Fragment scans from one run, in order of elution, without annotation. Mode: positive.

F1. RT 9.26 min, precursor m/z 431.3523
  98.9832, 100
  431.3546, 68
  167.0702, 31
  429.3717, 17
  207.0986, 10
  165.0930, 7
  177.0898, 6
  203.1053, 6
  179.0698, 6
  221.1164, 6
  429.4106, 5
  429.2969, 5
  415.3710, 5
  235.1269, 4
  360.3514, 4
  168.0754, 4
  85.1006, 4
  165.0512, 4
  291.3138, 3
  291.2007, 3
  81.0712, 3
  151.0798, 3
  189.0892, 3

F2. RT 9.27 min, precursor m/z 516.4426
  516.4416, 100
  442.4045, 19
  514.4296, 14
  386.3788, 8
  443.4088, 6
  130.0846, 5
  424.3869, 3
  387.3833, 2
  425.3816, 2
  113.0579, 2
  369.3501, 2
  370.3561, 2
  367.3572, 2
  84.0441, 2
  444.4061, 1
  481.4108, 1
  109.1030, 1
  175.1491, 1
  480.4096, 1
  121.1044, 1
  112.0745, 1
  177.1640, 1
  442.3424, 1
  479.3884, 1
  514.3555, 1
  496.4106, 1
  137.0954, 1
  499.4179, 1
  218.2030, 1
  151.0769, 1
  227.1898, 1
  133.1001, 1
  499.3656, 1
  435.3537, 1
  514.3077, 1
  79.0534, 1

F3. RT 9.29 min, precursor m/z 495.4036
  495.4023, 100
  98.9831, 23
  480.4754, 11
  453.3293, 7
  435.3629, 6
  187.0364, 5
  436.3591, 4
  270.2758, 3
  267.1717, 3
  457.3506, 3
  280.2997, 3
  493.2186, 3
  493.4162, 2
  95.0830, 2
  481.4838, 2
  492.3798, 2
  264.2640, 2
  298.3072, 2
  80.9704, 2
  200.2028, 2
  256.2735, 2
  269.2682, 2
  149.8973, 1
  344.2540, 1
  451.4011, 1
  406.4254, 1
  243.1158, 1
  492.2963, 1
  114.0888, 1
  301.0312, 1
  398.3075, 1
  438.3948, 1
  183.1569, 1
  454.3934, 1
  492.4721, 1
  203.1216, 1

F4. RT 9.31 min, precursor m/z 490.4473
  227.2002, 100
  487.3214, 19
  488.3684, 14
  228.2088, 12
  264.2723, 12
  487.3595, 12
  333.2699, 10
  98.9832, 10
  473.4144, 8
  133.0907, 8
  182.1988, 7
  488.3128, 6
  171.1359, 6
  99.1148, 6
  100.8619, 6
  453.3519, 6
  135.1176, 5
  282.2726, 5
  338.7084, 5
  389.3736, 5
  229.0300, 5
  251.2611, 5
  150.0895, 4
  110.1034, 4
  470.4246, 4
  138.1031, 4
  377.2991, 4
  487.5081, 4
  223.2077, 4
  293.2198, 4
  488.4605, 4
  280.3056, 4
  359.2687, 4
  447.3706, 4
  149.1349, 4
  334.2706, 4

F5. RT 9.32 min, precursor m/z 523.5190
  523.5179, 100
  299.3056, 16
  296.2962, 12
  313.3225, 12
  282.2769, 10
  250.2522, 8
  268.2657, 6
  504.4743, 6
  238.2502, 6
  297.2987, 6
  300.3106, 6
  314.3278, 5
  264.2649, 5
  310.3071, 4
  492.4715, 3
  242.2495, 2
  283.2852, 2
  520.4635, 2
  520.5643, 2
  521.5889, 2
  137.0532, 2
  228.2367, 2
  521.4237, 2
  197.1903, 2
  251.2525, 2
  493.4911, 2
  211.2059, 2
  239.2524, 1
  285.2798, 1
  477.4880, 1
  249.1465, 1
  281.0063, 1
  327.3152, 1
  521.3118, 1
  521.4826, 1
  93.8960, 1

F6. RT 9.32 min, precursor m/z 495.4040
  495.4025, 100
  98.9842, 49
  264.2682, 11
  480.4809, 11
  457.3432, 6
  267.1688, 5
  492.4741, 4
  493.4016, 4
  200.2025, 4
  435.3565, 3
  466.3989, 3
  298.3101, 3
  453.3322, 3
  187.0359, 3
  280.3036, 3
  492.4240, 3
  451.3706, 3
  493.5546, 3
  265.2759, 3
  478.5048, 3
  201.1391, 2
  95.0854, 2
  366.4138, 2
  137.1299, 2
  144.0729, 2
  244.1721, 2
  455.3722, 2
  493.4717, 2
  87.0447, 2
  224.2472, 2
  368.3937, 2
  475.4312, 2
  267.1383, 2
  85.1015, 2
  493.6581, 2
  83.0567, 2

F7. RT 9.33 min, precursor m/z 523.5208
  523.5204, 100
  299.3069, 23
  313.3230, 16
  282.2794, 14
  296.2962, 13
  268.2671, 7
  283.2851, 6
  297.2973, 5
  250.2503, 5
  285.2919, 4
  300.3091, 4
  297.2439, 4
  327.3380, 4
  521.4106, 3
  504.4699, 3
  298.3027, 3
  520.5005, 3
  238.2555, 2
  311.3148, 2
  299.2560, 2
  521.4768, 2
  480.3260, 2
  314.3169, 2
  507.4326, 2
  310.3062, 2
  225.2220, 2
  505.4405, 2
  251.2463, 2
  286.2933, 2
  405.2386, 2
  97.0799, 2
  162.1379, 2
  520.4271, 2
  161.1281, 2
  165.8510, 2
  257.2200, 2

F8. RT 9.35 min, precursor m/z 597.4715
  597.4724, 100
  227.1991, 30
  532.4774, 8
  244.1591, 5
  595.5616, 5
  595.4249, 5
  329.3317, 5
  228.2051, 4
  124.0857, 4
  579.4675, 3
  594.6093, 3
  578.4862, 3
  594.4211, 3
  595.5145, 3
  215.1404, 3
  176.1098, 3
  348.2542, 3
  549.9647, 3
  476.8318, 3
  113.1299, 3
  351.4032, 2
  198.0162, 2
  98.9879, 2
  308.3019, 2
  165.1118, 2
  258.1641, 2
  533.4633, 2
  595.4852, 2
  595.8958, 2
  313.3212, 2
  577.5573, 2
  282.2811, 2
  522.6790, 2
  595.3291, 2
  138.0942, 2
  160.1176, 2

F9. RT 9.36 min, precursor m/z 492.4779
  264.2690, 100
  492.4788, 65
  292.3003, 43
  282.2793, 16
  265.2722, 16
  293.3026, 14
  474.4668, 13
  236.2366, 11
  252.2679, 9
  475.4590, 7
  310.3118, 7
  98.9833, 6
  280.2978, 5
  187.0369, 4
  95.0832, 3
  281.3049, 3

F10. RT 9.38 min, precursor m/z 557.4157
  557.4206, 100
  554.4198, 21
  124.0857, 17
  555.4385, 14
  270.2805, 13
  538.5247, 13
  542.4391, 9
  414.4070, 7
  484.4227, 7
  543.4372, 7
  539.5254, 6
  311.3093, 6
  413.3851, 5
  554.3671, 5
  483.4198, 5
  375.3880, 5
  284.2971, 5
  536.4937, 5
  283.2627, 4
  123.0948, 4
  137.1286, 4
  431.3631, 4
  377.3004, 4
  493.4922, 4
  123.0815, 4
  126.0640, 4
  125.0770, 4
  541.4099, 4
  81.0665, 4
  149.1463, 4
  221.7525, 4
  431.2754, 4
  555.5143, 4
  232.1270, 4
  200.1076, 4
  209.1214, 4

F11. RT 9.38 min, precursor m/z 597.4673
  597.4713, 100
  166.0977, 12
  227.1988, 11
  532.4726, 11
  533.4658, 10
  125.0913, 7
  117.0914, 7
  503.4667, 6
  595.3951, 6
  87.0429, 5
  595.3160, 5
  595.5292, 5
  156.1054, 5
  228.2088, 5
  311.2973, 4
  206.1205, 4
  244.1602, 4
  417.2644, 4
  118.0916, 4
  188.0543, 4
  320.3134, 3
  331.2047, 3
  283.2715, 3
  90.0628, 3
  534.4763, 3
  549.5328, 3
  562.5250, 3
  229.1429, 3
  229.2186, 3
  595.4844, 3
  225.2085, 3
  309.3387, 3
  273.1866, 3
  539.4504, 3
  580.4282, 3
  97.1013, 3

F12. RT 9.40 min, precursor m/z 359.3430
  359.3420, 100
  135.0893, 6
  123.0890, 5
  268.3073, 4
  164.1258, 4
  357.2667, 3
  108.0788, 3
  177.1317, 3
  125.0962, 3
  288.2465, 3
  121.0783, 3
  345.3206, 3
  197.0458, 3
  136.0950, 2
  261.2162, 2
  247.2251, 2
  173.1071, 2
  219.1836, 2
  322.3356, 2
  338.3373, 2
  333.3422, 2
  310.3566, 2
  321.3321, 2

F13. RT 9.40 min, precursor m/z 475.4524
  98.9838, 100
  267.1711, 32
  435.3623, 20
  431.3540, 18
  116.9955, 17
  473.3376, 15
  292.2974, 9
  86.0565, 7
  275.2463, 7
  472.5058, 7
  151.1482, 6
  157.1029, 6
  473.3796, 5
  473.2592, 5
  297.2986, 5
  472.3542, 5
  133.0849, 5
  179.1774, 5
  82.0720, 4
  251.2513, 4
  111.1137, 4
  137.1315, 4
  332.2628, 4
  123.1143, 4
  165.1489, 4
  204.0982, 4
  236.2173, 4
  251.1691, 4
  419.3799, 4
  454.4167, 4
  120.0853, 4
  189.0708, 4
  371.3185, 4
  387.3654, 4
  461.3139, 4
  473.4097, 4

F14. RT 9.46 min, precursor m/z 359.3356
  359.3407, 100
  123.0909, 5
  163.1223, 4
  259.1299, 3
  291.2863, 3
  122.0839, 3
  357.0836, 3
  267.2537, 3
  128.0272, 2
  81.0662, 2
  206.1327, 2
  127.0901, 2
  304.2678, 2
  189.1151, 2
  136.0947, 2
  340.3547, 2
  133.0619, 2
  148.1118, 2
  124.0932, 2
  191.1514, 2
  283.1535, 2
  339.3892, 2
  121.0820, 2
  169.1159, 2
  345.3131, 2
  91.0474, 2
  268.2947, 2
  141.1580, 1

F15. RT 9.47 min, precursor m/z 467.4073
  467.4077, 100
  465.4216, 10
  465.3971, 9
  464.3835, 5
  199.1646, 3
  103.1264, 3
  177.1668, 3
  153.1049, 3
  427.3536, 3
  149.0863, 3
  81.0643, 2
  125.1271, 2
  347.2133, 2
  124.0730, 2
  233.1654, 2
  217.1132, 2
  464.4378, 2
  465.2489, 2
  404.3429, 2
  163.1460, 2
  421.3590, 2
  465.3055, 2
  258.2364, 2
  283.1800, 2
  451.3839, 2
  173.1129, 2
  181.1089, 2
  464.9529, 2
  406.3819, 2
  465.5373, 2
  133.0826, 1
  226.1666, 1
  450.4141, 1

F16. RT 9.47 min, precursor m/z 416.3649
  151.0753, 100
  416.3632, 62
  152.0789, 20
  150.0668, 12
  191.1044, 10
  177.0931, 10
  414.3672, 6
  178.0867, 6
  194.1178, 5
  146.0759, 5
  187.1140, 5
  153.0794, 5
  149.0937, 5
  137.1034, 4
  150.0174, 4
  188.0947, 4
  233.1446, 4
  175.1042, 4
  203.1018, 4
  414.4122, 4
  138.0766, 4
  205.1179, 4
  275.7443, 3
  373.3046, 3
  414.3416, 3
  164.0818, 3
  222.1259, 3
  402.3833, 3
  205.0935, 3
  401.3886, 3

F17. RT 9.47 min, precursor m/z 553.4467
  553.4459, 100
  551.5291, 58
  538.5225, 20
  264.2694, 20
  520.5293, 14
  550.5438, 13
  551.4620, 13
  266.2814, 12
  296.2917, 11
  550.6323, 11
  144.0659, 10
  550.4979, 10
  536.4980, 10
  284.2954, 10
  135.1173, 9
  227.1958, 8
  267.1815, 8
  123.1181, 8
  311.3054, 8
  98.9843, 8
  177.1633, 7
  384.3617, 6
  163.1247, 6
  328.3524, 6
  353.3323, 6
  152.1083, 6
  282.2811, 6
  203.1818, 6
  233.1512, 6
  254.2781, 6
  81.0681, 6
  219.2136, 6
  282.2474, 5
  285.2869, 5
  355.1913, 5
  550.4185, 5

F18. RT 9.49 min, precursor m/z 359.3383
  359.3412, 100
  268.2987, 9
  357.2598, 5
  135.0934, 4
  123.0900, 4
  197.9330, 3
  217.7721, 3
  319.7555, 3
  357.3012, 3
  149.1028, 3
  91.0435, 3
  161.1122, 2
  269.3104, 2
  357.1828, 2
  163.1281, 2
  122.0849, 2
  333.3375, 2
  291.2726, 2
  207.1856, 2
  147.1164, 2
  150.1096, 2
  162.1139, 2
  243.2043, 2
  303.1406, 2
  96.0759, 1
  292.2776, 1

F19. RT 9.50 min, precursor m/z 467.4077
  467.4074, 100
  465.4136, 5
  87.0436, 2
  98.9821, 2
  380.3498, 2
  242.2806, 2
  401.7847, 2
  450.4590, 2
  320.2908, 2
  223.0624, 2
  240.2290, 2
  465.2932, 2
  128.1041, 2
  134.0924, 2
  407.2991, 2
  315.2907, 1
  438.9218, 1
  125.0949, 1
  228.1275, 1
  429.4460, 1
  292.2634, 1
  179.1797, 1
  324.3294, 1
  405.2925, 1
  464.3116, 1
  266.2592, 1
  421.3055, 1
  423.3250, 1
  230.1006, 1
  232.7888, 1
  433.3744, 1
  449.3744, 1
  221.1991, 1
  226.0467, 1
  233.0319, 1
  390.3870, 1

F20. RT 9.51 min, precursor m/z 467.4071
  467.4076, 100
  81.0706, 6
  465.4189, 5
  446.4214, 4
  274.2157, 4
  239.1485, 3
  110.0559, 3
  133.1012, 3
  139.1729, 3
  123.1182, 2
  304.1786, 2
  450.4599, 2
  125.0821, 2
  141.1356, 2
  275.0302, 2
  121.0872, 2
  135.9230, 2
  264.2290, 2
  447.2843, 2
  113.0587, 2
  219.2100, 2
  224.1494, 2
  404.4091, 2
  337.3279, 2
  347.2172, 2
  96.0896, 2
  463.2627, 2
  465.2859, 2
  465.3344, 2
  242.2808, 2
  381.3210, 2
  453.3209, 2
  151.1205, 2
  167.0928, 2
  465.1675, 2
  386.3691, 2

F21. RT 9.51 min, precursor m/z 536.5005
  264.2694, 100
  518.4939, 69
  282.2797, 37
  101.0702, 30
  265.2731, 27
  519.4935, 23
  252.2694, 15
  500.4864, 11
  266.2818, 8
  262.2565, 8
  536.5083, 7
  533.3950, 6
  327.3422, 6
  283.2821, 5
  533.3231, 5
  235.0141, 4
  533.4791, 4
  147.1028, 3
  168.0018, 3
  520.4955, 3
  534.5990, 3
  263.2591, 3
  320.2312, 3
  253.2717, 3
  328.3440, 3
  82.0665, 3
  124.0841, 3
  163.1493, 3
  297.2877, 3
  369.3184, 3
  516.4150, 3

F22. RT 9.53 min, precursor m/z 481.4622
  479.3287, 100
  98.9828, 24
  479.4044, 17
  135.1160, 14
  83.0842, 14
  478.4454, 14
  435.3618, 13
  97.1022, 13
  463.4434, 10
  124.9396, 10
  466.4103, 9
  445.4383, 9
  98.1046, 8
  215.1262, 8
  107.0945, 8
  254.2227, 7
  310.3039, 7
  464.4604, 7
  479.2405, 7
  85.0943, 7
  111.1191, 7
  463.3915, 7
  479.4561, 7
  210.7882, 7
  237.2109, 7
  241.1781, 7
  297.2715, 7
  316.2474, 7
  436.3625, 7
  153.1622, 6
  183.0625, 6
  223.2015, 6
  89.0573, 6
  177.1658, 6
  186.1553, 6
  203.1769, 6

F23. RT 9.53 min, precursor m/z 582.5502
  564.5412, 100
  280.2632, 42
  565.5351, 35
  326.3113, 31
  264.2698, 24
  579.4554, 22
  566.5386, 21
  265.2635, 18
  546.5252, 17
  299.2334, 16
  300.2893, 15
  317.0841, 14
  537.5417, 14
  579.4170, 14
  298.2747, 14
  579.5184, 13
  578.4011, 13
  98.9865, 12
  213.1822, 12
  483.4062, 12
  580.3769, 12
  580.4818, 12
  320.2643, 11
  574.4283, 11
  579.5438, 11
  135.1223, 11
  282.2859, 10
  311.2912, 10
  333.3000, 10
  578.5914, 10
  278.2840, 10
  299.3029, 10
  301.2832, 10
  559.8510, 10
  359.8640, 9
  534.4240, 9

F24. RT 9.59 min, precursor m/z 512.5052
  494.4961, 100
  512.5054, 96
  495.4979, 27
  228.2291, 23
  200.2025, 22
  284.2957, 21
  312.3285, 21
  294.3145, 17
  266.2851, 9
  509.4172, 9
  476.4793, 9
  510.4475, 9
  285.2975, 8
  442.4008, 7
  510.4132, 7
  267.2989, 7
  496.5060, 7
  295.3210, 5
  302.3064, 5
  123.1158, 5
  494.4077, 5
  229.2358, 4
  303.3107, 4
  137.1256, 4
  492.4625, 4
  95.0875, 4
  313.3228, 4
  179.1790, 4
  201.2036, 4
  282.3168, 4
  494.3686, 4
  292.3117, 3
  319.2585, 3
  440.4099, 3
  159.1040, 3
  202.2072, 3

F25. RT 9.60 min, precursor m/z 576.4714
  517.4167, 100
  573.5104, 99
  573.3703, 97
  117.0908, 69
  573.3139, 58
  573.5430, 56
  138.1364, 54
  574.3593, 54
  211.2103, 50
  181.2036, 49
  250.0986, 47
  557.5120, 46
  81.0720, 44
  175.1341, 43
  452.3966, 42
  567.3463, 42
  297.2559, 40
  389.1996, 40
  574.4521, 39
  265.2799, 37
  398.3625, 37
  227.1988, 36
  279.3156, 36
  530.3772, 36
  357.3056, 35
  121.0964, 33
  264.7745, 33
  572.9984, 33
  408.3056, 32
  427.6580, 32
  342.1874, 31
  426.7834, 31
  573.2285, 31
  241.2190, 29
  500.3744, 29
  289.1971, 28

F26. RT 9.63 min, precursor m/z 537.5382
  537.5345, 100
  299.3055, 21
  282.2775, 16
  327.3399, 15
  310.3115, 14
  101.0708, 9
  535.4304, 7
  328.3374, 7
  283.2839, 5
  518.5013, 3
  264.2733, 3
  479.3245, 3
  534.5070, 3
  313.3208, 3
  281.2463, 2
  311.3160, 2
  522.4356, 2
  300.3148, 2
  89.1055, 2
  520.5078, 2
  535.3295, 2
  211.2069, 2
  95.0900, 2
  228.2343, 2
  102.0748, 2
  265.2698, 1
  312.3212, 1
  284.2929, 1
  521.5134, 1
  267.1868, 1
  271.2777, 1
  308.3499, 1
  203.1497, 1
  535.5041, 1
  138.0886, 1
  353.8314, 1

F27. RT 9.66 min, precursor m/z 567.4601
  567.4592, 100
  282.2793, 4
  552.5178, 2
  547.5024, 2
  284.2961, 2
  298.3286, 2
  565.5576, 2
  528.4162, 2
  310.3195, 1
  527.4067, 1
  564.3488, 1
  426.8159, 1
  98.9774, 1
  264.2627, 1
  523.9410, 1
  554.5732, 1
  228.1998, 1
  281.9582, 1
  310.2646, 1
  382.3441, 1
  548.5117, 1
  564.4016, 1
  477.9778, 1
  544.3439, 1
  534.5323, 1
  565.2797, 1
  481.8027, 1
  134.0721, 1
  266.2716, 1
  311.3134, 1
  537.9254, 1
  533.4111, 1
  564.8729, 1
  565.4945, 1
  565.6434, 1
  267.2417, 1

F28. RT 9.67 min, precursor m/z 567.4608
  567.4594, 100
  564.5411, 1
  282.2835, 1
  565.5619, 1
  552.5338, 1
  564.4755, 1
  310.3097, 1
  565.4675, 1
  527.4050, 1
  269.1310, 1
  565.4045, 1
  284.2922, 1
  441.3887, 1
  337.3310, 1
  424.3923, 1
  257.2433, 1
  305.9319, 1
  110.0836, 1
  183.7859, 1
  251.2644, 1

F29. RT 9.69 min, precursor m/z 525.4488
  525.4500, 100
  506.4972, 18
  306.3139, 13
  250.2558, 12
  522.5971, 4
  507.4904, 4
  523.4337, 3
  307.3204, 3
  251.2585, 3
  278.2848, 3
  508.4989, 3
  264.2591, 2
  523.4646, 2
  255.2331, 2
  452.3961, 2
  325.3361, 2
  238.2502, 2
  454.4032, 1
  400.0353, 1
  458.3697, 1
  523.6067, 1
  298.3106, 1
  245.1418, 1
  236.9860, 1
  165.1019, 1
  268.2639, 1
  250.2195, 1
  232.1722, 1
  402.4297, 1
  327.3244, 1
  498.3996, 1
  234.2299, 1
  246.1519, 1
  294.3138, 1
  509.4630, 1
  269.2636, 1

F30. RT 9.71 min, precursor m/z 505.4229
  505.4244, 100
  503.2839, 11
  117.0932, 6
  503.4682, 6
  503.4187, 5
  502.3965, 4
  253.2892, 4
  254.2927, 4
  459.2879, 4
  86.1003, 4
  121.0988, 4
  233.1729, 3
  457.2703, 3
  487.3991, 3
  250.2559, 3
  268.2552, 3
  98.9867, 3
  197.2030, 3
  501.0714, 3
  254.2507, 3
  305.2469, 3
  502.5045, 3
  183.2040, 2
  199.1516, 2
  326.3059, 2
  457.3399, 2
  308.2964, 2
  269.2685, 2
  99.1160, 2
  431.3517, 2
  503.5303, 2

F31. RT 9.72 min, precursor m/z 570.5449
  570.5472, 100
  552.5355, 60
  567.4552, 48
  284.2960, 38
  553.5426, 17
  266.2856, 15
  568.4595, 14
  233.2242, 10
  568.5391, 9
  554.5475, 8
  553.6546, 8
  283.2817, 7
  386.3726, 7
  534.5308, 7
  442.4080, 7
  485.2859, 6
  424.3983, 6
  76.0336, 5
  312.3240, 5
  327.2018, 5
  568.5857, 5
  568.4228, 5
  413.3851, 5
  298.3040, 5
  301.2840, 5
  334.2533, 5
  181.1935, 4
  306.2899, 4
  441.4042, 4
  470.4305, 4
  567.5675, 4
  282.2822, 4
  337.3055, 4
  126.0866, 4
  127.1081, 4
  260.2488, 4

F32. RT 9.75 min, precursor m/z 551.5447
  551.5439, 100
  313.3200, 54
  341.3539, 32
  250.2526, 31
  532.5047, 23
  264.2631, 17
  549.4412, 16
  342.3604, 15
  314.3272, 14
  282.2849, 12
  504.4808, 12
  262.2619, 10
  514.5324, 10
  212.1987, 9
  533.5135, 9
  325.3361, 9
  341.2981, 9
  324.3242, 8
  103.1233, 8
  117.0675, 8
  298.3707, 8
  383.3218, 7
  285.1403, 7
  363.3851, 7
  87.0415, 7
  86.0970, 6
  296.2348, 6
  101.0678, 6
  265.0669, 6
  481.2693, 6
  505.4778, 6
  238.2234, 6
  299.3062, 6
  510.3715, 6
  548.4775, 6
  95.0833, 6

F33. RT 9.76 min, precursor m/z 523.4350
  523.4319, 100
  479.3282, 7
  521.4490, 6
  521.4924, 4
  311.1310, 3
  521.3782, 3
  459.7646, 3
  463.4047, 3
  306.3089, 3
  327.2121, 3
  452.3937, 3
  140.1441, 2
  386.3406, 2
  520.5178, 2
  451.2904, 2
  266.2814, 2
  268.2679, 2
  350.3306, 2
  480.1454, 2
  245.1466, 2
  333.3221, 2
  369.3350, 2
  123.0783, 2
  313.2654, 2
  344.3247, 2
  521.5907, 2
  247.2365, 2
  283.1754, 2
  485.3609, 2
  492.4568, 2
  506.4612, 2
  509.4048, 2
  480.3294, 2
  364.2990, 1
  505.4529, 1
  520.3685, 1

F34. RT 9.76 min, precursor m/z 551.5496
  551.5436, 100
  313.3192, 44
  296.2967, 27
  532.5009, 20
  341.3466, 18
  327.3383, 15
  86.0954, 13
  250.2557, 10
  548.5144, 10
  342.3555, 9
  549.3787, 9
  548.4662, 8
  314.3197, 7
  549.4326, 7
  264.2685, 7
  513.4545, 7
  533.5036, 7
  328.3399, 6
  211.1745, 6
  251.2561, 6
  260.1338, 6
  185.1503, 6
  282.2894, 6
  548.5789, 6
  307.3317, 5
  340.9055, 5
  127.0736, 5
  252.2621, 5
  429.2659, 5
  133.0907, 5
  228.2321, 5
  283.2797, 5
  439.1404, 5
  272.1271, 5
  297.2973, 5
  278.2800, 4

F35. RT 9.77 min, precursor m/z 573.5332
  573.5359, 100
  570.5546, 10
  227.2002, 8
  571.4261, 8
  571.5644, 5
  441.3906, 4
  424.4096, 3
  372.3617, 3
  259.2026, 3
  244.1756, 3
  360.2878, 3
  386.3749, 3
  495.4466, 3
  123.1084, 3
  538.4716, 3
  266.2895, 3
  571.4966, 3
  101.0981, 2
  110.0589, 2
  365.2181, 2
  554.4303, 2
  139.1035, 2
  228.2076, 2
  284.3003, 2
  552.5311, 2
  143.1058, 2
  342.2986, 2
  451.3719, 2
  187.1366, 2
  305.2970, 2
  313.3203, 2
  498.4719, 2
  270.3138, 2
  151.0757, 2
  278.2845, 2
  441.3108, 2

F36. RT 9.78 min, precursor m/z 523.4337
  523.4345, 100
  479.3260, 4
  521.4686, 3
  509.5092, 2
  508.4692, 2
  242.2467, 2
  95.0870, 2
  371.3091, 2
  520.4866, 2
  223.2256, 1
  228.2089, 1
  464.3868, 1
  284.2913, 1
  504.4052, 1
  183.1790, 1
  452.3798, 1
  266.2848, 1
  521.5433, 1
  182.0941, 1
  259.2459, 1
  425.6660, 1
  480.3188, 1
  380.3339, 1
  457.2630, 1
  172.1099, 1
  252.2679, 1
  266.1967, 1
  341.2813, 1
  379.3329, 1
  184.0739, 1
  238.1592, 1
  365.2583, 1
  317.0372, 1
  466.2446, 1
  520.4061, 1
  484.4141, 1

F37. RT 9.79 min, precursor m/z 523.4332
  523.4338, 100
  508.5075, 6
  521.4483, 4
  520.4905, 3
  137.1044, 2
  228.2280, 2
  228.2071, 2
  485.7867, 2
  479.3295, 2
  253.2708, 2
  452.3923, 2
  486.4823, 2
  521.5809, 2
  520.3318, 2
  521.4855, 2
  504.4731, 2
  284.2929, 2
  110.1007, 2
  122.0572, 2
  96.0740, 1
  175.0953, 1
  186.1415, 1
  267.2815, 1
  87.0523, 1
  261.0166, 1
  272.3172, 1
  115.0765, 1
  244.2036, 1
  447.3201, 1
  507.4306, 1
  520.5540, 1
  135.1169, 1
  242.2484, 1
  282.1911, 1
  463.3056, 1
  508.3046, 1

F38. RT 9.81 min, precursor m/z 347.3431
  347.3431, 100
  123.0883, 4
  137.1098, 3
  122.0822, 2
  109.0769, 2
  138.0930, 2
  151.1223, 1
  332.3190, 1
  219.1912, 1
  310.7235, 1
  163.1212, 1
  328.9780, 1
  125.0092, 1
  89.0586, 1
  124.0926, 1
  279.2882, 1
  303.2754, 1
  345.3422, 1
  311.8013, 1

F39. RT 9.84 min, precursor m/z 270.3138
  270.3153, 100
  140.1544, 14
  85.0983, 8

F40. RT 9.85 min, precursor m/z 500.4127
  500.4094, 100
  457.3423, 11
  498.4220, 8
  102.0541, 7
  87.0413, 7
  498.4500, 7
  235.0552, 7
  372.3532, 6
  257.1906, 6
  465.7102, 6
  173.1287, 5
  480.4905, 5
  86.0590, 5
  219.1709, 5
  221.2000, 5
  483.3608, 5
  81.0682, 5
  116.0731, 5
  285.2819, 5
  353.8061, 5
  457.2573, 5
  83.0828, 4
  124.0765, 4
  229.1961, 4
  482.4062, 4
  497.5849, 4
  167.1470, 4
  256.2141, 4
  358.2000, 4
  497.4364, 4
  111.1163, 4
  191.1410, 4
  201.1610, 4
  235.1535, 4
  254.2141, 4
  435.2135, 4

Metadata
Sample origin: Homo sapiens
Acquired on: maXis
Study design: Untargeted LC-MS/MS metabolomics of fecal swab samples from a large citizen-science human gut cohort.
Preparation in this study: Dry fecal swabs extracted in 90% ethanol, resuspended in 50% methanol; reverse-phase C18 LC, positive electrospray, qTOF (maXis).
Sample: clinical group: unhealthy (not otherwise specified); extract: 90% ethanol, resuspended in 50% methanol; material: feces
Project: AmericanGut3K dataset
Keywords: Fecal
